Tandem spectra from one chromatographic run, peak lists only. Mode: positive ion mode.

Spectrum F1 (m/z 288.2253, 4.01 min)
286.185 97
198.094 40
188.077 45
186.059 35
185.086 23
184.080 36
176.069 20
175.066 100
172.080 35
162.060 21
159.071 87
158.068 13
146.061 23
130.066 14

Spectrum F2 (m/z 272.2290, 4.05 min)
270.189 69
199.104 3
198.096 10
187.096 4
186.089 14
185.084 37
184.080 80
175.065 7
173.087 7
172.080 45
168.083 12
160.075 10
159.071 100
146.064 4

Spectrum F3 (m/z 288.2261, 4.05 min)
286.184 100
199.093 15
198.097 55
188.073 15
186.068 22
184.076 30
183.071 15
176.077 13
175.068 99
172.076 16
162.060 16
160.076 15
159.072 55
156.080 11

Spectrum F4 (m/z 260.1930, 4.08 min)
258.184 1
200.112 1
189.081 4
188.075 13
186.061 1
176.070 12
175.068 100
174.060 2
162.058 2
148.076 1
147.072 17
146.064 11
133.057 1
130.070 2

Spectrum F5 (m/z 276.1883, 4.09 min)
274.186 100
273.206 39
229.174 5
202.090 7
191.063 5
188.075 12
178.050 5
175.065 50
174.080 6
173.084 8
172.071 7
159.071 14
147.069 6
146.061 6

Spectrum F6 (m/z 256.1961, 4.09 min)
189.084 11
188.076 34
186.064 37
185.088 7
184.076 32
176.080 11
175.064 100
174.060 10
172.083 14
159.070 35
154.825 7
147.070 30
146.065 17
119.082 10

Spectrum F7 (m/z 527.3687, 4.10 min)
419.174 5
381.253 10
357.197 4
339.718 4
272.205 31
271.193 11
271.106 4
270.188 100
268.144 4
260.170 9
258.205 5
211.133 5
132.041 7
129.055 9

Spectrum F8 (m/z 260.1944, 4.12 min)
258.184 3
202.088 1
189.080 3
188.075 13
186.059 2
176.071 11
175.068 100
174.059 2
172.080 1
159.072 1
148.076 1
147.072 18
146.064 12
133.055 2

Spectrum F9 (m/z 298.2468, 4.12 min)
296.208 11
224.108 11
209.073 6
188.071 6
186.092 11
185.084 6
173.089 5
172.079 100
162.094 9
161.081 13
160.074 16
159.072 59
130.069 17
105.034 8

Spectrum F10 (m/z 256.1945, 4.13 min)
200.070 12
189.077 14
188.073 41
186.058 59
185.087 18
184.080 55
176.068 19
175.066 100
172.083 17
160.076 12
159.070 85
158.065 14
147.073 32
146.061 34

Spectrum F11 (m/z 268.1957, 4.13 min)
212.109 3
199.101 5
198.095 10
192.237 2
186.095 7
185.087 54
184.081 100
183.070 2
173.086 5
172.079 16
168.084 9
160.071 3
159.072 42
130.068 2

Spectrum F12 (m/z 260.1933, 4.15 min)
258.187 15
189.082 5
188.074 16
186.059 5
177.074 2
176.070 12
175.066 100
174.058 3
172.077 3
159.067 6
148.072 2
147.070 25
146.064 19
133.054 3

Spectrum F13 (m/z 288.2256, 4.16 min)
286.186 100
212.106 11
198.096 23
188.073 15
186.058 44
184.080 39
183.070 13
175.065 59
174.061 20
172.080 13
160.075 13
159.070 62
146.063 17
130.069 11

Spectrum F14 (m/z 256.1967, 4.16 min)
200.072 20
189.086 8
188.074 20
186.059 39
185.089 22
184.077 34
183.072 7
182.096 7
175.066 29
172.077 44
160.078 14
159.070 100
158.065 9
146.062 21

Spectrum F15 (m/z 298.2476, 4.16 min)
228.104 10
212.106 10
211.105 19
210.093 21
198.099 13
197.083 13
178.058 12
177.056 10
176.074 10
174.065 10
172.079 82
162.053 10
160.064 25
159.072 100

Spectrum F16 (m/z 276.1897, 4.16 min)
274.184 100
273.207 10
202.087 8
189.079 5
188.075 17
175.066 49
172.082 5
162.056 4
161.078 4
159.071 10
148.072 5
147.073 13
130.071 4
104.050 5

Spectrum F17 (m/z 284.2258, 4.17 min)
226.128 22
200.075 20
198.096 100
188.074 34
186.060 34
184.079 71
183.075 22
176.076 14
175.064 33
174.055 19
172.077 15
162.056 38
159.073 49
146.062 30

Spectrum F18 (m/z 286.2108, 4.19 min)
199.098 16
198.094 65
188.073 25
186.062 57
185.083 16
184.080 100
183.072 33
175.066 81
172.080 39
162.057 21
159.071 72
158.064 36
147.070 19
146.063 20

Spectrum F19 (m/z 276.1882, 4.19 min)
274.186 100
273.211 18
230.121 6
202.089 13
188.076 18
186.095 4
176.068 14
175.066 90
174.058 6
173.086 7
159.072 11
148.077 4
147.071 8
146.062 9

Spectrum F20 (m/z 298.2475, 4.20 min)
296.205 17
211.105 13
210.097 15
198.087 20
185.088 10
180.088 10
175.072 8
173.087 23
172.080 74
170.070 10
162.053 10
160.080 15
159.071 100
147.073 10

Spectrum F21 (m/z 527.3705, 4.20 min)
437.230 10
381.260 6
358.196 8
357.191 39
353.159 8
351.138 8
337.243 10
272.203 26
271.186 13
270.189 100
212.134 10
211.126 9
187.066 9

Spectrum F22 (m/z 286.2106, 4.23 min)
284.202 37
199.104 22
198.094 75
188.075 17
186.087 19
185.089 18
184.079 52
183.071 20
175.064 63
172.077 32
162.060 20
159.072 100
158.063 13
146.064 19

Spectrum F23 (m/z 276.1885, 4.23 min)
274.186 100
273.211 21
216.108 4
202.087 5
189.087 6
188.076 15
178.059 4
176.069 17
175.065 68
172.079 14
162.064 5
159.072 20
147.071 12
146.062 9

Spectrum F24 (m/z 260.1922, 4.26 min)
258.153 34
202.094 4
200.075 3
189.080 9
188.074 18
187.060 11
186.059 70
176.070 11
175.067 100
174.061 5
159.066 4
158.070 3
147.071 17
146.063 22

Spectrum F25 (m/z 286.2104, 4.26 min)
284.207 28
198.094 55
188.075 21
186.074 12
185.085 21
184.079 42
175.067 55
174.062 18
172.081 45
162.062 15
159.072 100
158.063 29
147.072 13
146.063 15

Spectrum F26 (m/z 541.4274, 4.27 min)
481.175 3
306.859 3
276.062 4
273.204 16
272.206 96
271.189 35
270.189 100
268.876 3
260.169 4
231.943 5
207.142 3
185.093 3
184.071 5
159.076 8

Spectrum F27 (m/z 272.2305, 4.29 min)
270.191 73
200.111 3
198.096 6
186.094 13
185.086 42
184.080 72
175.067 4
173.084 11
172.080 47
168.085 6
160.076 10
159.072 100
158.062 3
130.070 3

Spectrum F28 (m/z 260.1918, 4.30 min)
258.155 36
203.100 6
202.091 13
189.082 16
188.072 46
187.062 8
186.058 51
176.072 19
175.066 100
174.052 6
170.062 6
147.072 13
146.063 19
117.073 7

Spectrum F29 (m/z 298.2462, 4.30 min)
296.204 26
216.117 8
211.096 9
198.087 16
186.095 19
184.079 14
176.083 8
173.078 19
172.079 99
168.081 10
160.073 35
159.070 100
158.054 20
145.061 10

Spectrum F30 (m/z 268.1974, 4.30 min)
210.093 2
200.105 1
199.102 1
198.095 8
186.094 15
185.088 44
184.080 100
183.071 2
173.086 2
172.079 17
168.084 8
160.075 3
159.071 29
158.066 2

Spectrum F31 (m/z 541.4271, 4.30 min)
299.214 3
288.214 2
286.183 2
273.210 20
272.313 2
272.204 100
271.193 28
270.190 100
269.171 3
266.977 2
258.136 3
186.095 2
185.087 5
159.081 2

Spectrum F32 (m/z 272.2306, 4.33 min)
270.190 82
198.095 7
187.098 2
186.092 18
185.086 35
184.080 78
175.066 5
174.091 2
173.085 10
172.080 51
168.085 9
160.076 13
159.072 100
158.065 2

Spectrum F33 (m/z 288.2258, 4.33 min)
286.186 100
198.096 50
188.076 22
186.083 37
185.085 23
184.079 56
183.073 17
175.066 71
173.087 18
172.081 49
162.057 48
160.075 18
159.072 83
158.065 16

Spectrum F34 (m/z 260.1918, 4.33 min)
258.152 23
207.050 4
202.091 5
201.078 6
189.084 5
188.074 31
186.058 30
176.070 21
175.066 100
147.189 4
147.071 20
146.064 20
133.054 7
119.075 8

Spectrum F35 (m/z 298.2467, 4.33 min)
296.197 18
212.103 8
198.097 15
197.084 11
186.092 13
184.077 8
183.066 7
173.088 15
172.078 59
168.081 6
160.078 12
159.072 100
158.063 12
120.058 7

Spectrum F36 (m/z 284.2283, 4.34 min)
212.114 17
202.090 22
198.096 100
186.060 75
184.078 85
183.075 46
175.066 36
174.060 38
172.077 46
162.060 18
159.073 79
158.062 40
147.072 19
146.066 32

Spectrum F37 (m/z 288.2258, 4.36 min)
286.185 100
198.094 59
188.074 17
186.086 29
185.085 13
184.079 68
183.069 16
176.072 13
175.066 46
172.079 38
162.059 27
160.075 12
159.071 75
158.064 18

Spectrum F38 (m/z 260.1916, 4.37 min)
258.152 27
240.140 5
200.108 5
189.079 9
188.074 52
187.055 7
186.060 32
176.069 37
175.066 100
158.066 6
147.068 24
146.062 45
133.061 6
118.076 6

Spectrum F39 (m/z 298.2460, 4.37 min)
296.204 18
228.140 11
200.109 6
199.095 9
198.107 6
192.060 7
186.096 13
184.078 13
173.083 9
172.078 67
160.078 11
159.071 100
158.064 10
147.081 5

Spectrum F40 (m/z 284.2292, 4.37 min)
240.142 13
199.100 14
198.094 100
188.075 14
186.063 29
185.084 21
184.079 79
183.072 21
175.065 26
172.081 25
160.077 22
159.072 40
158.065 22
146.064 25

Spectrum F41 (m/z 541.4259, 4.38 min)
474.167 3
397.270 2
352.262 3
275.194 3
273.207 13
272.203 85
271.196 21
270.190 100
258.167 3
250.906 2
238.129 3
186.092 2
185.088 5
167.000 3

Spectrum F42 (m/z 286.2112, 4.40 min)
284.206 17
240.141 10
212.110 11
198.095 69
188.074 19
185.086 18
184.080 86
183.070 26
175.067 39
172.080 30
162.057 21
159.072 100
158.063 22
146.063 13

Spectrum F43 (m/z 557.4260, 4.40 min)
473.223 5
293.354 5
289.209 9
288.201 28
287.185 21
286.185 96
284.205 18
277.037 6
273.210 13
272.205 77
271.193 13
270.191 100
257.204 6
184.080 5

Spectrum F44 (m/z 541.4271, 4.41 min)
500.563 4
290.056 2
274.186 3
273.211 12
272.204 92
272.026 2
271.195 26
270.188 100
258.258 2
210.106 3
185.086 4
172.081 4
150.971 2

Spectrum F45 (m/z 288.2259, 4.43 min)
286.186 74
198.094 45
188.074 22
186.072 12
185.084 12
184.078 40
183.071 15
176.074 20
175.066 93
172.077 29
162.059 19
160.079 16
159.071 100
130.071 11

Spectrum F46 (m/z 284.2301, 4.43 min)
212.107 18
199.101 14
198.095 85
186.063 34
185.086 31
184.078 83
183.075 15
175.068 37
174.056 14
173.083 49
172.077 32
160.074 25
159.072 100
158.065 18

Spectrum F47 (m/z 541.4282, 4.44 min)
274.204 2
273.207 7
272.204 57
271.192 24
270.189 100
270.056 1
186.096 1
185.087 5
172.081 2
159.070 2

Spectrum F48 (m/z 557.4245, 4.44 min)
288.196 38
286.184 17
285.209 7
284.202 31
274.221 5
273.209 20
272.205 100
271.196 11
270.188 99
207.095 6
200.110 4
162.053 5
158.062 5
146.062 6

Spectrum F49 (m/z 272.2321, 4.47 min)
270.190 29
198.096 2
186.093 8
185.086 16
184.080 31
173.085 9
172.080 48
168.084 3
160.076 10
159.073 100
158.064 2
145.056 2
130.070 1

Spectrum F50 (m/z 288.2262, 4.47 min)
286.187 34
198.098 8
189.078 8
188.074 26
187.066 8
186.063 48
176.070 17
175.066 100
172.079 33
162.059 34
159.070 87
158.063 7
147.071 15
146.064 32

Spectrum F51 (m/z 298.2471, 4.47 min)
296.205 25
228.143 5
199.102 5
198.096 11
196.080 5
185.087 7
184.083 5
183.073 5
173.086 19
172.078 57
160.077 10
159.072 100
158.063 11
145.054 5

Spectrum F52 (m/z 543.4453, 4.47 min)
274.212 3
273.209 24
272.205 100
271.191 3
270.190 22

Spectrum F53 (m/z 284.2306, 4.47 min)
199.103 28
198.097 35
188.068 19
186.059 100
185.091 22
184.080 54
183.074 13
176.071 14
175.065 63
174.060 27
172.079 20
162.053 21
159.070 45
146.063 24

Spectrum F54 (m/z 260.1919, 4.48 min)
258.152 20
202.072 5
188.073 14
186.055 10
176.072 21
175.067 100
174.058 12
170.061 7
159.069 6
158.057 10
156.080 6
148.071 6
147.069 15

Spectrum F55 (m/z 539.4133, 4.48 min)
513.118 3
451.174 6
429.758 6
397.256 3
361.145 4
324.237 3
273.211 4
272.203 100
271.191 20
270.188 86
257.132 3
185.092 4
184.075 3
181.082 3

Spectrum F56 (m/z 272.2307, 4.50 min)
270.190 46
198.094 3
186.091 16
185.085 23
184.079 54
175.068 5
173.083 15
172.080 51
168.085 4
160.077 12
159.072 100
158.065 3
146.070 2
130.068 2

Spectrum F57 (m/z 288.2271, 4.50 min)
286.191 23
188.074 19
186.086 25
176.071 12
175.067 71
173.085 6
172.081 31
162.058 24
160.075 12
159.071 100
158.064 7
147.070 8
146.063 10
144.050 7

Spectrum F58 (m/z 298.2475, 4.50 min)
296.204 22
226.126 4
212.107 5
211.098 4
198.093 10
186.091 8
184.076 9
183.074 5
173.086 26
172.080 92
160.075 14
159.071 100
158.066 4
145.055 6

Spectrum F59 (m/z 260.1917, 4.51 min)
258.157 22
214.126 8
202.087 9
200.111 8
189.087 7
188.074 31
187.058 19
186.055 14
176.070 22
175.064 100
147.074 28
146.064 17
133.046 15
110.077 7

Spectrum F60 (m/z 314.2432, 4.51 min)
230.121 41
227.095 33
210.099 41
202.089 59
199.093 32
188.079 39
176.069 37
175.065 55
174.056 33
172.078 46
160.075 44
159.069 100
149.058 43
146.064 58

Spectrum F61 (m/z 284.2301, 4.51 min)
198.096 10
189.086 12
188.069 23
187.061 11
186.060 100
185.085 9
184.083 16
175.067 50
174.062 15
173.082 7
172.078 34
159.070 28
147.065 10
146.062 13

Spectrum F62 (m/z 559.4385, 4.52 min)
510.538 9
383.429 8
377.969 9
299.246 7
289.198 8
288.203 52
286.179 6
274.179 12
273.204 18
272.205 100
271.185 12
270.190 60
213.119 8
162.062 9

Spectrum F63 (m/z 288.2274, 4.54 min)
286.187 26
202.088 6
188.075 14
186.089 27
176.070 9
175.066 62
173.085 5
172.077 27
162.058 24
160.074 10
159.072 100
158.064 12
147.070 11
146.062 7

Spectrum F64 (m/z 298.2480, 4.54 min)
296.206 15
211.100 4
200.111 4
199.100 3
198.092 7
186.096 6
185.084 5
184.079 7
173.084 18
172.080 85
160.077 11
159.071 100
158.068 4
145.055 5

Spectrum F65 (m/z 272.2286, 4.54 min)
270.189 57
202.083 4
198.092 5
188.071 8
186.063 23
185.085 33
184.079 59
175.069 19
174.078 5
173.088 14
172.081 46
160.078 20
159.071 100
146.062 8

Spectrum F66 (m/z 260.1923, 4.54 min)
258.153 11
218.852 11
189.077 13
188.076 10
187.065 14
186.055 37
184.070 11
176.072 37
175.065 100
168.072 10
163.061 10
159.065 10
147.069 29
146.066 19

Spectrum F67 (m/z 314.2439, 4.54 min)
296.207 25
216.098 19
210.096 20
199.105 16
185.091 22
184.078 100
175.068 45
174.059 17
173.092 23
172.082 34
162.061 22
160.082 19
159.069 74
158.062 40

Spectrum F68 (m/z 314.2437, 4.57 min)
216.103 14
198.097 22
188.076 13
186.085 13
184.078 33
176.069 14
175.069 15
174.060 15
173.082 16
172.082 53
162.056 24
160.080 17
159.072 100
158.066 26

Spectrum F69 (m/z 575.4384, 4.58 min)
544.378 4
365.653 4
328.197 6
315.244 4
298.067 4
291.207 3
290.207 4
289.204 21
288.201 100
287.196 4
286.191 18
285.212 4
263.157 3
219.192 3

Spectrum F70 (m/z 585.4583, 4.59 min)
550.299 6
329.122 7
314.215 7
304.239 7
300.211 12
299.217 20
298.219 100
297.207 17
296.194 13
288.203 9
286.235 9
285.201 7
185.088 8
185.014 7

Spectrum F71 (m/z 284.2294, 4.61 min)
214.088 6
200.072 16
188.076 17
186.059 100
185.082 8
184.076 17
176.071 5
175.065 36
174.062 5
172.083 5
168.081 5
159.067 12
147.065 5
146.067 10

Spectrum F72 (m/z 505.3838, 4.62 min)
382.095 5
377.152 6
260.167 4
175.094 5
172.146 5
171.141 62
171.067 5
154.130 9
153.130 100
136.122 5
135.120 39
111.116 5
107.089 7
96.094 7

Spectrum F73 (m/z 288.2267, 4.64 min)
286.187 47
202.091 4
189.082 6
188.075 20
187.060 6
186.060 40
176.071 13
175.067 100
174.057 7
172.081 6
159.074 5
148.079 4
147.071 9
146.063 13

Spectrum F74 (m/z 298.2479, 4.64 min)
296.206 33
211.105 5
210.097 11
200.111 5
199.100 7
198.094 12
186.095 9
185.087 8
184.078 20
173.082 18
172.080 100
160.077 17
159.072 98
158.063 8

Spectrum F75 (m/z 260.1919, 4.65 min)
240.238 8
229.156 5
200.201 9
190.087 6
188.071 7
176.078 13
175.067 100
162.062 9
159.066 7
158.062 9
148.072 8
147.073 17
146.066 6
118.069 5

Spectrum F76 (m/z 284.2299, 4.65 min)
200.074 6
198.092 5
192.072 4
188.075 13
187.063 5
186.059 100
185.089 7
184.077 12
175.068 31
174.057 4
173.093 4
172.081 12
159.070 11
146.063 16

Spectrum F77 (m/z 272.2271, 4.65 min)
270.190 100
197.120 10
188.076 11
186.087 13
185.085 45
184.079 68
175.072 39
173.084 31
172.077 55
160.075 21
159.070 80
147.065 12
123.129 12
118.062 15

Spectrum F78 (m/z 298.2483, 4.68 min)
296.204 17
210.097 4
199.101 3
198.094 9
186.095 6
185.086 4
184.079 8
173.085 24
172.080 94
160.078 11
159.072 100
158.064 6
145.055 3
130.070 4

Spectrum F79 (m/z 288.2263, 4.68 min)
286.190 55
202.089 9
200.083 4
189.078 7
188.073 27
187.061 9
186.060 42
176.071 10
175.067 100
174.060 5
172.078 5
159.070 5
147.072 14
146.063 14

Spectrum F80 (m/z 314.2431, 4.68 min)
312.227 35
198.094 27
196.081 34
188.078 34
186.092 29
185.084 24
184.077 49
176.072 23
175.066 42
172.080 100
160.076 23
159.070 96
158.061 32
147.066 33

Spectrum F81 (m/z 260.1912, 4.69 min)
258.153 16
204.103 8
188.076 22
186.064 24
176.075 10
175.066 100
174.075 6
172.071 6
159.058 7
147.067 12
146.066 12
130.071 7

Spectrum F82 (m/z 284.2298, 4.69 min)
202.089 10
200.068 5
188.073 21
187.061 6
186.059 100
185.087 7
184.078 30
175.067 28
174.063 7
172.081 5
160.072 4
159.070 13
147.072 6
146.064 8

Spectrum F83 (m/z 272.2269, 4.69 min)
270.191 52
198.087 10
189.086 10
188.066 13
186.060 15
185.089 29
184.080 100
175.069 29
173.088 15
172.081 14
168.089 19
160.073 13
159.077 31
118.062 15

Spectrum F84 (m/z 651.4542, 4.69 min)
287.111 5
275.120 9
189.148 9
172.143 10
171.140 63
171.067 9
154.138 16
153.132 100
153.062 8
135.123 15
111.118 11
97.071 5
69.075 6
69.036 6

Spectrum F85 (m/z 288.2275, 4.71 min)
286.189 23
202.092 4
189.079 8
188.075 21
187.064 3
186.059 18
176.070 12
175.067 100
174.059 4
172.080 2
147.072 12
146.064 11
130.070 3

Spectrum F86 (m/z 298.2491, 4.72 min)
296.203 19
210.095 6
199.101 6
198.095 9
186.093 11
185.085 8
184.077 10
183.071 4
173.084 23
172.080 100
160.076 11
159.072 99
145.056 4
130.068 3

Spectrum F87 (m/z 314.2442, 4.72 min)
312.227 23
216.102 20
212.108 25
202.088 25
198.094 25
188.076 34
184.080 67
183.072 20
176.072 27
175.064 43
172.083 62
162.057 19
159.072 100
146.061 23

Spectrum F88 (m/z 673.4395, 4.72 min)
580.475 8
527.324 11
504.253 7
391.170 8
382.268 24
381.265 100
357.196 9
344.150 8
333.127 10
316.118 14
315.117 34
301.135 7
211.130 16
169.058 7

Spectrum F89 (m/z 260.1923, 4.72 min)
258.300 14
258.136 17
257.317 16
190.095 22
189.076 23
188.074 16
186.072 14
176.074 20
175.065 100
163.053 15
158.062 27
147.069 32
146.069 24
132.063 15

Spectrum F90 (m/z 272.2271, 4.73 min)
270.189 74
199.102 21
188.078 53
186.057 30
185.090 33
184.079 100
175.064 37
173.075 45
170.062 23
159.069 100
146.062 20
145.055 30
133.058 28
120.058 30

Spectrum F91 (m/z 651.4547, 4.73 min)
293.131 6
189.152 5
172.140 12
171.142 49
154.134 11
153.129 100
153.059 8
147.065 5
135.120 30
131.069 4
129.056 12
109.103 12
85.032 9
73.032 7

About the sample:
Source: Pseudomonas aeruginosa
Mass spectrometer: microTOF LC
Preparation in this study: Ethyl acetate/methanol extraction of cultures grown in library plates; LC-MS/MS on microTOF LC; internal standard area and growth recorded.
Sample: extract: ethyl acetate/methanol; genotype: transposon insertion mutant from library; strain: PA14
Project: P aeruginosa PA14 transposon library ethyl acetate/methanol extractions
